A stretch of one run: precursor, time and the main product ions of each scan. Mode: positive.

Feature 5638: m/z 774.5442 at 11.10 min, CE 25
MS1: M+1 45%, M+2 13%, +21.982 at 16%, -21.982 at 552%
strong (>30%): 774.5401 731.5012 633.5233 184.0741 164.0090
medium (5-30%): 651.5347 611.5416 463.2240 307.3007 185.0775 145.9983 120.9668 95.0863
weak (<5%): 632.5623 631.5568 445.2687 414.2765 121.1020 109.1020 97.0657 86.0973 81.0708

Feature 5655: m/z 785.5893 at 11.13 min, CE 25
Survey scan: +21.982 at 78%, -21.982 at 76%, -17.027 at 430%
strong (>30%): 184.0739
medium (5-30%): 785.5889 644.5628 185.0774
weak (<5%): 643.5622 642.5563 357.3277 356.3250 355.3207 125.0005 86.0973

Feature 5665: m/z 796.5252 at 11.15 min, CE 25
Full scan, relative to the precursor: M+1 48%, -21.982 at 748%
strong (>30%): 796.5155 184.0740
medium (5-30%): 753.4835 655.5668 167.9802
weak (<5%): 737.5471 736.5390 654.5497 613.5265 349.2102 199.1211 185.9906 146.9822 125.0003 124.9384 95.0862 86.0973 85.1021 81.0707

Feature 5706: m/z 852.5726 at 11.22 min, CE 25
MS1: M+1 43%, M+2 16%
strong (>30%): 784.5854 725.5117 601.5190 146.9823
medium (5-30%): 579.5370 184.0740 86.0973
weak (<5%): 551.5045 478.3346 185.0774

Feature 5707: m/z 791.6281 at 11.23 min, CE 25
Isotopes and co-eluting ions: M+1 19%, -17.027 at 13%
strong (>30%): 185.0775 184.0741
medium (5-30%): 650.5229 186.0784 86.0973
weak (<5%): 187.0817 164.0089 125.0006

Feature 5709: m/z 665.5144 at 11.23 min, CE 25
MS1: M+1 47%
strong (>30%): 665.5124
weak (<5%): 609.3972 553.3371 552.3318 497.2712 496.2703 385.2713 359.2563 339.2891 337.2738 329.2462 327.2303

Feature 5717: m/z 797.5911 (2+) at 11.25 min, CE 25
strong (>30%): 810.6010 784.5858 656.5717 184.0740 146.9823
medium (5-30%): 751.5270 725.5115 627.5345 605.5513 601.5192 579.5359 185.0776 86.0973
weak (<5%): 786.5886 785.5877 749.5596 738.5109 655.5637 625.5717 602.5192 301.5538 95.0863

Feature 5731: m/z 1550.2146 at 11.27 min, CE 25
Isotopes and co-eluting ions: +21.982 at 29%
strong (>30%): 184.0740
medium (5-30%): 788.6192 762.6036
weak (<5%): 1550.2124 185.0774 86.0973

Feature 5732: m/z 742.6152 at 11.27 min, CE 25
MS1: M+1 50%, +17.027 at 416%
strong (>30%): 184.0740
weak (<5%): 742.6179 601.5214 86.0973

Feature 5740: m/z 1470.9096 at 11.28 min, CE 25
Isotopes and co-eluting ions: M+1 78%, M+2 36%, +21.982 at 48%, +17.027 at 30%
strong (>30%): 264.2694 204.0874 186.0768
medium (5-30%): 780.6738 618.6209 600.6100 366.1408 290.0879 168.0662 144.0661 138.0555 126.0556
weak (<5%): 1145.8066 942.7308 308.0984 282.2800 252.2690 250.2541 84.0455

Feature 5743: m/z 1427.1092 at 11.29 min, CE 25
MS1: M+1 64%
strong (>30%): 810.6012 751.5272 627.5351 146.9823
medium (5-30%): 784.5838 725.5115 605.5538 601.5220 184.0740 86.0973
weak (<5%): 811.5947 808.6285 750.5663 749.5656 748.5656 723.5501 625.5683 599.5583 579.5387 299.0624 239.0962 90.0642

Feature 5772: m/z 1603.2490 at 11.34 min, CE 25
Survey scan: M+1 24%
strong (>30%): 184.0740
medium (5-30%): 814.6340 788.6190 86.0973
weak (<5%): 1603.2333 815.6382 810.6003 789.6238 198.0898 185.0772

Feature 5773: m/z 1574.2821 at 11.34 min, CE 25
strong (>30%): 184.0740
medium (5-30%): 788.6195 86.0973
weak (<5%): 810.6011 789.6231 785.6577 504.3465 198.0897 185.0773 104.1078

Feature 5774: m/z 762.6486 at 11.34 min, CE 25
strong (>30%): 184.0740
weak (<5%): 186.0785 185.0775 125.0004 86.0973

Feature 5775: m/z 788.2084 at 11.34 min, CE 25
strong (>30%): 184.0741
medium (5-30%): 301.5364 185.0770 177.8457 173.7708 144.3824 116.3192 101.5962

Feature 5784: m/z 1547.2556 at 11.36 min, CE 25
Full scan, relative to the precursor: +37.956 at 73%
strong (>30%): 184.0739
medium (5-30%): 788.6192
weak (<5%): 789.6226 759.6411 185.0772 86.0973

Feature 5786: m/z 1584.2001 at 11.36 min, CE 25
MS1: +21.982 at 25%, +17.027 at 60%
strong (>30%): 184.0739
medium (5-30%): 788.6188
weak (<5%): 810.6012 789.6224 185.0772 86.0973

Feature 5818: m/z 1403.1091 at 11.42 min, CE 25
strong (>30%): 810.6008 751.5283 627.5341 146.9824
medium (5-30%): 605.5506 184.0745 86.0973
weak (<5%): 1319.9717 836.6176 810.4249 751.3846 467.2564 435.4585 104.1077 90.0647

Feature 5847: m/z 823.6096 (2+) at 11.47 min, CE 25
strong (>30%): 823.6152 764.5380 682.5877 184.0739
medium (5-30%): 836.6178 810.6005 681.5864 640.5441 627.5316 162.9562 146.9822 86.0972
weak (<5%): 837.6266 808.6449 777.5385 751.5341 749.5690 653.5529 625.5746 185.0783 95.0862 75.8410

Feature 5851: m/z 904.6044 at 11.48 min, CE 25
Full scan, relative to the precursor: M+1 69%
strong (>30%): 836.6176 777.5432 653.5505 146.9824
medium (5-30%): 631.5683 627.5374 86.0973
weak (<5%): 604.5402 530.3621 341.3055 92.9548

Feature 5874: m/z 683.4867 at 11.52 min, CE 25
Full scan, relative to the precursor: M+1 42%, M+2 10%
strong (>30%): 615.4982
weak (<5%): 90.9776

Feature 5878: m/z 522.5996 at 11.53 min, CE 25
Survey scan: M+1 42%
strong (>30%): 522.5991
weak (<5%): 522.7832 522.7458 522.4149

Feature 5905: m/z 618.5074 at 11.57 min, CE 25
strong (>30%): 618.5072
weak (<5%): 361.2668 315.2822 313.2753 288.2421

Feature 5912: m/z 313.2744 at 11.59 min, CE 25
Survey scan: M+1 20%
strong (>30%): 313.2743
medium (5-30%): 257.2479 109.1020 95.0863 85.1020 83.0864 81.0707
weak (<5%): 295.2252 277.2151 271.2274 239.2375 221.2272 199.2531 151.1481 137.1325 125.1333 123.1175 117.0909 111.1175 103.0761 97.1021 89.0603

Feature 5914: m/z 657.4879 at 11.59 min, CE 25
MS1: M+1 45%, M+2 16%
strong (>30%): 657.4827
medium (5-30%): 321.0479 263.1988 95.0658

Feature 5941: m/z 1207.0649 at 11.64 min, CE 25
strong (>30%): 641.5145 589.5383 588.5349
medium (5-30%): 642.5181
weak (<5%): 615.4991 184.0740

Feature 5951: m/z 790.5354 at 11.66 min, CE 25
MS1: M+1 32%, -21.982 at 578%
strong (>30%): 790.5320 184.0740
medium (5-30%): 747.4955 649.5200 506.2630 441.2375 186.0786 185.0775 167.9802
weak (<5%): 605.5516 508.2822 443.2536 185.9905 164.0088 125.0008 86.0973

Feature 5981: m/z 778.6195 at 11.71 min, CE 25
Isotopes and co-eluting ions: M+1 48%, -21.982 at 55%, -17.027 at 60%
strong (>30%): 778.6187
weak (<5%): 387.2897 184.0738

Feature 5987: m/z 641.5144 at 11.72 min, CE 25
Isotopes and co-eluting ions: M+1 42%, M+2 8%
strong (>30%): 641.5109
weak (<5%): 361.2704 359.2551 339.2899 337.2737 303.2317

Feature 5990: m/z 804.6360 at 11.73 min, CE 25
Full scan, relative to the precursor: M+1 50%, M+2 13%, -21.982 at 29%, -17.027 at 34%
strong (>30%): 804.6356
medium (5-30%): 184.0741
weak (<5%): 745.4792 621.4882 385.2731 201.1490 186.0781 185.0778 146.9825 86.0973

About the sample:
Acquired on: Thermo Q Exactive Plus Orbitrap
Run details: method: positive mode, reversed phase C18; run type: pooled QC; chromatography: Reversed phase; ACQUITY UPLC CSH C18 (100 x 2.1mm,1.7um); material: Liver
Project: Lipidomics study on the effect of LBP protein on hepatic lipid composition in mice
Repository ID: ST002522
